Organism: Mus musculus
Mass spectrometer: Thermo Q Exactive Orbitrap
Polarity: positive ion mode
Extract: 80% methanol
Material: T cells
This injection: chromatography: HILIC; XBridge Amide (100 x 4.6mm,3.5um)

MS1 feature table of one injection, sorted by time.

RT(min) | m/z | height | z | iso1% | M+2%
10.44 | 132.1205 | 6.8e4 | - | - | -
10.44 | 223.9718 | 5.9e4 | - | - | -
10.44 | 226.1546 | 5.2e4 | - | - | -
10.44 | 132.1103 | 5.1e4 | - | - | -
10.44 | 231.1237 | 4.9e4 | - | - | -
10.44 | 148.0725 | 4.5e4 | - | - | -
10.44 | 375.1979 | 4.1e4 | - | - | -
10.44 | 184.1806 | 2.9e4 | - | - | -
10.44 | 188.0916 | 2.3e4 | - | - | -
10.44 | 163.1116 | 2.2e4 | - | - | -
10.44 | 239.1486 | 2.1e4 | - | - | -
10.47 | 192.0240 | 1.1e5 | - | - | -
10.47 | 126.0549 | 9.4e4 | - | - | -
10.47 | 184.1078 | 6.8e4 | - | - | -
10.47 | 355.0507 | 5.7e4 | - | - | -
10.47 | 96.0443 | 4.1e4 | - | - | -
10.47 | 587.1742 | 3.7e4 | - | - | -
10.47 | 157.1698 | 3.3e4 | - | - | -
10.47 | 231.1336 | 3.0e4 | - | - | -
10.47 | 143.1178 | 2.9e4 | - | - | -
10.47 | 104.0669 | 2.6e4 | - | - | -
10.47 | 175.1309 | 2.6e4 | - | - | -
10.47 | 77.0709 | 2.3e4 | - | - | -
10.47 | 236.1219 | 2.3e4 | - | - | -
10.47 | 183.1491 | 2.2e4 | - | - | -
10.47 | 228.2320 | 1.9e4 | - | - | -
10.47 | 216.1223 | 1.8e4 | - | - | -
10.47 | 224.1391 | 1.8e4 | - | - | -
10.47 | 112.0757 | 1.7e4 | - | - | -
10.49 | 185.0321 | 2.7e5 | - | - | -
10.49 | 169.0580 | 7.4e4 | - | - | -
10.49 | 114.0913 | 5.4e4 | - | - | -
10.49 | 377.0323 | 3.4e4 | - | - | -
10.49 | 237.1522 | 2.7e4 | - | - | -
10.49 | 220.1077 | 1.9e4 | - | - | -
10.49 | 177.1020 | 1.8e4 | - | - | -
10.52 | 145.1083 | 1.5e5 | - | - | -
10.52 | 768.1194 | 7.0e4 | - | - | -
10.52 | 147.0842 | 6.2e4 | - | - | -
10.52 | 209.9563 | 4.4e4 | - | - | -
